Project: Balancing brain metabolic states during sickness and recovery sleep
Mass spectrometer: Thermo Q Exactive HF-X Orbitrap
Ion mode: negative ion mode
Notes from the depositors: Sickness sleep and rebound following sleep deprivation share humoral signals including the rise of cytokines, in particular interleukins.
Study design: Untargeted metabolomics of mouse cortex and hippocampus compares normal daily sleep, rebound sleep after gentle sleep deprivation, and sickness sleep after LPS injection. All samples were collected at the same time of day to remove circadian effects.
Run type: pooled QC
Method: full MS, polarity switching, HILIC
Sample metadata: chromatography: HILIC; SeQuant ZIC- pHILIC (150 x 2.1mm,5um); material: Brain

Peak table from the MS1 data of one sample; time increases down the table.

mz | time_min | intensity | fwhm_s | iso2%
283.1104 | 1.25 | 4.3e5 | 11 | -
81.2977 | 1.25 | 3.6e5 | 10 | -
337.2053 | 1.25 | 3.5e5 | 9 | -
397.2262 | 1.25 | 3.2e5 | 13 | -
769.5030 | 1.25 | 3.2e5 | 7 | -
333.2562 | 1.27 | 4.6e6 | 8 | -
513.2749 | 1.27 | 1.9e6 | 8 | -
83.0250 | 1.27 | 1.6e6 | 4 | -
416.7608 | 1.27 | 1.6e6 | 7 | -
885.5513 | 1.27 | 1.4e6 | 6 | 19
109.0406 | 1.27 | 1.4e6 | 11 | -
107.0362 | 1.27 | 1.0e6 | 6 | -
309.1742 | 1.27 | 9.8e5 | 9 | -
786.5296 | 1.27 | 9.7e5 | 7 | -
883.5353 | 1.27 | 8.1e5 | 8 | -
788.5460 | 1.27 | 7.6e5 | 6 | -
132.0566 | 1.27 | 7.2e5 | 11 | -
857.5192 | 1.27 | 6.7e5 | 7 | -
353.2001 | 1.27 | 6.7e5 | 7 | -
91.0300 | 1.27 | 6.6e5 | 6 | -
309.1528 | 1.27 | 6.4e5 | 7 | -
279.1633 | 1.27 | 6.0e5 | 10 | -
412.9828 | 1.27 | 5.9e5 | 9 | -
277.1843 | 1.27 | 5.6e5 | 7 | -
369.3007 | 1.27 | 5.6e5 | 8 | -
323.1683 | 1.27 | 5.4e5 | 8 | -
303.2462 | 1.27 | 5.2e5 | 9 | -
878.4989 | 1.27 | 5.1e5 | 7 | -
810.5304 | 1.27 | 4.9e5 | 6 | -
362.2369 | 1.27 | 4.9e5 | 10 | -
77.7930 | 1.27 | 4.7e5 | 9 | -
136.0514 | 1.27 | 4.6e5 | 10 | -
183.0104 | 1.27 | 4.6e5 | 8 | -
120.0565 | 1.27 | 4.5e5 | 4 | -
81.2970 | 1.27 | 4.3e5 | 8 | -
337.1841 | 1.27 | 4.2e5 | 8 | -
145.0518 | 1.27 | 4.2e5 | 6 | -
77.7937 | 1.27 | 4.1e5 | 8 | -
832.5143 | 1.27 | 4.1e5 | 8 | -
111.0562 | 1.27 | 4.0e5 | 4 | -
760.5139 | 1.27 | 4.0e5 | 8 | -
134.0358 | 1.27 | 4.0e5 | 8 | -
291.2000 | 1.27 | 3.8e5 | 11 | -
66.2878 | 1.27 | 3.4e5 | 8 | -
882.5293 | 1.27 | 3.3e5 | 8 | -
549.3196 | 1.27 | 3.3e5 | 9 | -
388.2527 | 1.27 | 3.2e5 | 6 | -
150.0671 | 1.27 | 3.1e5 | 8 | -
334.2253 | 1.27 | 3.1e5 | 11 | -
118.0409 | 1.27 | 3.0e5 | 10 | -
130.0408 | 1.27 | 3.0e5 | 6 | -
147.0675 | 1.27 | 3.0e5 | 9 | -
105.0457 | 1.27 | 3.0e5 | 10 | -
305.2154 | 1.27 | 2.9e5 | 11 | -
331.2641 | 1.28 | 1.5e6 | 8 | -
255.2244 | 1.28 | 1.0e6 | 7 | -
555.2727 | 1.28 | 9.0e5 | 12 | -
329.2484 | 1.28 | 6.0e5 | 7 | -
467.3139 | 1.28 | 4.8e5 | 9 | -
295.1373 | 1.28 | 4.2e5 | 7 | -
266.1473 | 1.28 | 3.7e5 | 7 | -
440.9973 | 1.28 | 3.3e5 | 9 | -
310.2830 | 1.28 | 3.1e5 | 6 | -
305.2480 | 1.30 | 1.9e6 | 11 | -
75.8091 | 1.30 | 1.7e6 | 9 | -
75.8098 | 1.30 | 1.5e6 | 9 | -
255.2654 | 1.30 | 8.4e5 | 7 | -
447.1340 | 1.30 | 7.1e5 | 15 | -
309.2798 | 1.30 | 6.9e5 | 9 | -
70.3130 | 1.30 | 4.3e5 | 11 | -
76.0599 | 1.30 | 3.5e5 | 10 | -
483.2726 | 1.30 | 3.0e5 | 10 | -
87.0451 | 1.32 | 3.8e6 | 30 | -
253.2173 | 1.32 | 3.3e6 | 9 | 9
248.0799 | 1.32 | 1.9e6 | 10 | -
241.2172 | 1.32 | 1.8e6 | 13 | -
509.2881 | 1.32 | 1.1e6 | 12 | -
269.2122 | 1.32 | 9.3e5 | 9 | -
307.2641 | 1.32 | 6.1e5 | 8 | -
546.3203 | 1.32 | 5.9e5 | 9 | -
70.3136 | 1.32 | 4.0e5 | 11 | -
295.2275 | 1.32 | 3.5e5 | 16 | -
166.0509 | 1.32 | 3.4e5 | 12 | -
76.0606 | 1.32 | 3.4e5 | 10 | -
774.5453 | 1.34 | 9.6e5 | 8 | 26
301.2172 | 1.34 | 8.7e5 | 10 | -
267.2329 | 1.34 | 8.5e5 | 12 | -
303.1884 | 1.34 | 6.2e5 | 13 | -
269.1393 | 1.34 | 5.0e5 | 9 | -
299.2016 | 1.34 | 4.9e5 | 11 | -
277.2172 | 1.34 | 3.2e5 | 9 | -
93.0012 | 1.36 | 2.8e6 | 3 | -
277.1806 | 1.36 | 2.4e6 | 10 | -
762.5087 | 1.36 | 2.1e6 | 9 | -
766.5405 | 1.36 | 1.8e6 | 8 | -
772.5293 | 1.36 | 9.7e5 | 8 | -
788.5242 | 1.36 | 7.8e5 | 7 | -
750.5453 | 1.36 | 7.1e5 | 7 | -
726.5451 | 1.36 | 6.7e5 | 8 | -
738.5087 | 1.36 | 6.5e5 | 7 | -
